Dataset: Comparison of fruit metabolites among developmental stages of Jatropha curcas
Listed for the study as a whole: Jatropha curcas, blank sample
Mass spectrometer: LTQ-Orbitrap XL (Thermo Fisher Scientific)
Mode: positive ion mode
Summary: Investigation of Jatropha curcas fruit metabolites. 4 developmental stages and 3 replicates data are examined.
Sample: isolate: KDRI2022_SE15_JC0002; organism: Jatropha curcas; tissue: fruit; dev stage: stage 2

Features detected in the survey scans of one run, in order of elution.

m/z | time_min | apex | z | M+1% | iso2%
235.175 | 27.07 | 7.0e4 | - | - | -
236.177 | 27.07 | 6.9e4 | - | - | -
618.275 | 27.10 | 9.7e4 | 1 | 23 | -
285.060 | 27.10 | 7.7e4 | - | - | -
1249.286 | 27.14 | 7.9e4 | 1 | 90 | 29
331.153 | 27.17 | 4.1e5 | 1 | 18 | -
171.149 | 27.17 | 4.0e5 | - | - | -
812.419 | 27.17 | 1.0e5 | - | - | -
235.185 | 27.20 | 7.0e4 | - | - | -
173.030 | 27.20 | 6.7e4 | - | - | -
235.175 | 27.32 | 6.5e4 | - | - | -
280.136 | 27.36 | 6.3e4 | - | - | -
211.133 | 27.39 | 1.9e5 | 1 | 13 | -
417.117 | 27.45 | 1.1e5 | 1 | 19 | -
421.149 | 27.48 | 1.3e5 | 1 | 19 | -
176.013 | 27.61 | 6.4e4 | - | - | -
1247.271 | 27.73 | 1.1e5 | 1 | 74 | -
269.174 | 27.76 | 6.4e4 | - | - | -
367.247 | 27.83 | 1.5e5 | 1 | 22 | -
545.943 | 27.83 | 1.2e5 | 1 | 10 | -
349.237 | 27.83 | 8.1e4 | 1 | 18 | -
229.143 | 27.86 | 1.3e5 | 1 | 9 | -
420.295 | 27.86 | 1.1e5 | 1 | 25 | -
600.294 | 27.92 | 1.7e5 | 1 | 38 | -
379.151 | 27.92 | 1.1e5 | 1 | 17 | -
237.187 | 27.95 | 8.3e4 | - | - | -
171.149 | 27.98 | 3.9e5 | - | - | -
231.159 | 28.07 | 8.3e4 | - | - | -
533.296 | 28.11 | 7.7e4 | - | - | -
171.149 | 28.23 | 3.8e5 | - | - | -
235.185 | 28.23 | 1.1e5 | - | - | -
235.176 | 28.23 | 1.1e5 | - | - | -
456.280 | 28.36 | 6.2e4 | - | - | -
522.299 | 28.39 | 6.5e4 | 1 | 26 | -
345.060 | 28.48 | 6.5e4 | - | - | -
541.280 | 28.51 | 3.1e5 | - | - | -
177.034 | 28.61 | 2.0e5 | - | - | -
1249.287 | 28.61 | 7.6e4 | 1 | 57 | 19
235.175 | 28.61 | 6.8e4 | - | - | -
247.132 | 28.64 | 1.8e5 | 1 | 14 | -
265.143 | 28.64 | 7.9e4 | - | - | -
534.935 | 28.67 | 6.3e4 | - | - | -
177.034 | 28.83 | 1.7e5 | - | - | -
794.313 | 28.89 | 1.1e5 | 1 | 58 | -
369.263 | 28.95 | 1.3e5 | 1 | 26 | -
269.174 | 28.99 | 1.1e5 | - | - | -
939.402 | 29.02 | 7.5e4 | 1 | 48 | -
287.054 | 29.08 | 4.1e5 | 1 | 13 | -
909.392 | 29.11 | 1.0e5 | - | - | -
343.153 | 29.14 | 9.8e4 | - | - | -
464.205 | 29.14 | 6.2e4 | 2 | 58 | -
171.149 | 29.21 | 3.2e5 | - | - | -
422.310 | 29.21 | 1.2e5 | - | - | -
229.143 | 29.24 | 1.6e5 | 1 | 12 | -
235.175 | 29.33 | 7.6e4 | - | - | -
171.149 | 29.36 | 3.3e5 | - | - | -
465.224 | 29.36 | 6.8e4 | 1 | 20 | -
478.264 | 29.52 | 2.8e5 | 1 | 24 | -
271.190 | 29.52 | 2.6e5 | 1 | 16 | -
307.102 | 29.52 | 2.0e5 | 1 | 10 | -
181.086 | 29.55 | 9.9e4 | - | - | -
534.245 | 29.65 | 8.4e4 | 1 | 28 | -
171.149 | 29.74 | 3.2e5 | - | - | -
348.205 | 29.74 | 1.0e5 | 2 | 52 | -
657.456 | 29.77 | 4.7e5 | 1 | 37 | -
679.438 | 29.77 | 3.1e5 | 1 | 41 | -
173.117 | 29.80 | 3.5e5 | 1 | 10 | -
155.107 | 29.80 | 2.7e5 | 1 | 7 | -
490.256 | 29.80 | 2.1e5 | 1 | 27 | -
360.274 | 29.80 | 1.1e5 | - | - | -
235.185 | 29.93 | 1.1e5 | - | - | -
271.190 | 29.96 | 1.2e5 | 1 | 13 | -
341.138 | 29.96 | 9.0e4 | - | - | -
399.195 | 29.99 | 3.8e5 | 1 | 20 | -
196.618 | 29.99 | 8.4e4 | 2 | 26 | -
505.352 | 30.02 | 6.5e5 | 1 | 30 | -
681.415 | 30.02 | 6.1e5 | 1 | 37 | 10
621.435 | 30.02 | 5.6e5 | 1 | 36 | 7
367.188 | 30.02 | 5.2e5 | 1 | 20 | 8
352.248 | 30.02 | 4.6e5 | 1 | 19 | -
603.425 | 30.02 | 4.1e5 | 1 | 35 | 7
639.446 | 30.02 | 4.0e5 | 1 | 38 | 8
204.606 | 30.02 | 3.0e5 | 2 | 25 | -
235.169 | 30.02 | 2.8e5 | 1 | 14 | -
348.205 | 30.02 | 2.8e5 | 2 | 40 | -
711.376 | 30.02 | 2.1e5 | 1 | 32 | 9
383.151 | 30.02 | 1.9e5 | 1 | 20 | 9
329.232 | 30.02 | 1.8e5 | 1 | 23 | -
602.310 | 30.02 | 1.5e5 | 1 | 22 | -
585.414 | 30.02 | 1.4e5 | 1 | 31 | -
512.318 | 30.02 | 1.4e5 | 2 | 48 | -
695.403 | 30.02 | 1.3e5 | 1 | 35 | -
523.362 | 30.02 | 1.3e5 | 1 | 27 | -
1009.640 | 30.02 | 1.2e5 | 1 | 49 | 21
257.190 | 30.02 | 1.2e5 | 1 | 22 | -
184.093 | 30.02 | 1.1e5 | 2 | 30 | -
695.413 | 30.02 | 1.0e5 | 1 | 40 | -
193.098 | 30.02 | 8.7e4 | 2 | 25 | -
701.421 | 30.02 | 8.5e4 | 1 | 42 | -
465.321 | 30.02 | 8.2e4 | 1 | 34 | -
